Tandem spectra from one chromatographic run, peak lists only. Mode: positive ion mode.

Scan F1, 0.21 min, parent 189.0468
m/z | intensidade
--- | ---
179.0624 | 11
165.0356 | 27
161.0519 | 19
148.0259 | 7
147.0250 | 100
137.0406 | 19
129.0143 | 7
119.0301 | 36
118.0460 | 7
101.0195 | 4

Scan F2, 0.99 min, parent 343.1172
m/z | intensidade
--- | ---
231.0567 | 2
230.0551 | 100
195.0401 | 4
189.0174 | 30
171.0074 | 5
167.0680 | 43
132.0445 | 11
114.0662 | 2
85.0286 | 4
60.0560 | 19

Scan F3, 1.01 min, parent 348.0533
m/z | intensidade
--- | ---
306.0308 | 20
288.0210 | 6
262.0416 | 42
244.0312 | 19
230.0552 | 8
213.0105 | 20
194.9997 | 57
176.9894 | 18
119.0897 | 7
118.0862 | 100

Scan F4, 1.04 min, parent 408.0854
m/z | intensidade
--- | ---
348.0565 | 9
306.0305 | 81
288.0192 | 34
262.0418 | 100
244.0316 | 30
231.1204 | 8
213.0105 | 30
194.9998 | 98
176.9894 | 28
85.0286 | 7

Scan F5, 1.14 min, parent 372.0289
m/z | intensidade
--- | ---
330.0070 | 34
287.9818 | 6
266.0441 | 39
248.0341 | 52
242.0338 | 24
230.0231 | 9
224.0229 | 100
206.0129 | 18
116.9967 | 6
114.0661 | 9

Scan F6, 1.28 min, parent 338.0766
m/z | intensidade
--- | ---
296.0546 | 30
278.0442 | 42
254.0333 | 100
252.0655 | 7
236.0228 | 58
228.0546 | 11
224.0242 | 12
210.0437 | 58
192.0331 | 17
105.0335 | 8

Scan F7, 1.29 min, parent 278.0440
m/z | intensidade
--- | ---
255.0369 | 5
254.0333 | 86
237.0268 | 4
236.0228 | 49
228.0545 | 19
211.0474 | 5
210.0437 | 100
192.0328 | 29
105.0335 | 9
56.9652 | 10

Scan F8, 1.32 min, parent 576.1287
m/z | intensidade
--- | ---
415.0810 | 31
398.0736 | 8
397.0705 | 82
353.0810 | 8
327.1011 | 32
254.0333 | 95
236.0228 | 60
228.0543 | 19
210.0437 | 100
192.0330 | 33

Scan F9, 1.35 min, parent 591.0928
m/z | intensidade
--- | ---
343.0737 | 16
341.0568 | 19
340.0501 | 35
328.0501 | 100
325.0629 | 74
324.0567 | 16
310.0399 | 41
208.0063 | 20
118.0650 | 48
105.0335 | 19

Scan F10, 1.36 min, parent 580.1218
m/z | intensidade
--- | ---
419.0734 | 26
401.0638 | 72
331.0945 | 21
258.0262 | 95
254.0331 | 21
240.0160 | 48
232.0471 | 20
214.0367 | 100
210.0437 | 24
196.0257 | 21

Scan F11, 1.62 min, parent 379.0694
m/z | intensidade
--- | ---
307.0367 | 18
293.0575 | 25
275.0469 | 18
234.0211 | 35
232.0418 | 6
208.0055 | 5
157.9899 | 4
115.0697 | 5
114.0662 | 100
93.0698 | 4

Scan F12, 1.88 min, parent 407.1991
m/z | intensidade
--- | ---
348.1701 | 5
347.1676 | 100
323.0216 | 12
305.0094 | 28
262.9893 | 18
199.0277 | 15
188.0706 | 6
182.0337 | 3
181.0174 | 6
107.0861 | 4

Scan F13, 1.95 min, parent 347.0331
m/z | intensidade
--- | ---
323.0222 | 23
305.0107 | 74
286.9999 | 17
262.9892 | 100
244.9778 | 24
241.0497 | 26
199.0277 | 87
181.0170 | 47
135.0076 | 17
114.0661 | 23

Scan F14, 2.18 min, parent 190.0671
m/z | intensidade
--- | ---
190.0675 | 49
168.0543 | 8
161.0646 | 100
152.0593 | 7
148.0567 | 6
146.0412 | 4
139.0515 | 45
138.0325 | 5
130.0499 | 4
126.0437 | 19

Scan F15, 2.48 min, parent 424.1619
m/z | intensidade
--- | ---
366.1724 | 20
365.1685 | 100
364.1669 | 15
321.1216 | 18
307.1613 | 16
277.0959 | 13
251.0795 | 13
249.1090 | 12
233.0708 | 16
215.1390 | 14

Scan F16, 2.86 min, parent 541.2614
m/z | intensidade
--- | ---
541.2644 | 100
485.3024 | 1
483.2669 | 5
482.2654 | 15
481.2607 | 2

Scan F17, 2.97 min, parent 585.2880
m/z | intensidade
--- | ---
585.2956 | 100
527.2934 | 13
526.2911 | 36
525.2871 | 4

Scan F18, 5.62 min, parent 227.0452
m/z | intensidade
--- | ---
181.0134 | 14
163.0027 | 100
162.0072 | 7
144.9920 | 29
135.0078 | 16
116.9972 | 14
102.9704 | 10
101.9865 | 7
98.9866 | 10
84.9598 | 43

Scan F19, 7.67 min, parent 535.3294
m/z | intensidade
--- | ---
419.2335 | 31
411.9260 | 7
363.1729 | 100
307.6642 | 6
307.1064 | 44
251.0465 | 47
234.9702 | 6
171.0219 | 6

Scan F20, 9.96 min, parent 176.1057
m/z | intensidade
--- | ---
136.0482 | 100
135.0790 | 10
134.0715 | 6
94.0527 | 5

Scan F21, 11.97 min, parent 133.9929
m/z | intensidade
--- | ---
119.9572 | 25
101.0110 | 17
100.0057 | 21
99.0059 | 71
98.0072 | 25
91.0004 | 30
90.0007 | 100
89.0019 | 34
88.0145 | 15
79.0094 | 45

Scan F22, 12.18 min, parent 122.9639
m/z | intensidade
--- | ---
97.0284 | 2
88.0231 | 59
79.0180 | 100
70.0128 | 13
61.0400 | 3
56.9652 | 31

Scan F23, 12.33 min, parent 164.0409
m/z | intensidade
--- | ---
164.0412 | 37
141.0249 | 100
139.9820 | 16
139.0293 | 10
135.0076 | 21
119.9750 | 11
116.9970 | 15
116.9661 | 10
102.9702 | 12
84.9597 | 52

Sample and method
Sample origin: Homo sapiens
MS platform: Q Exactive
Material: urine
Method: C18 RP-UHPLC, positive mode, Q Exactive
Title: IIN - Seed Urine Data
Tags: Urine, Diabetes, Human
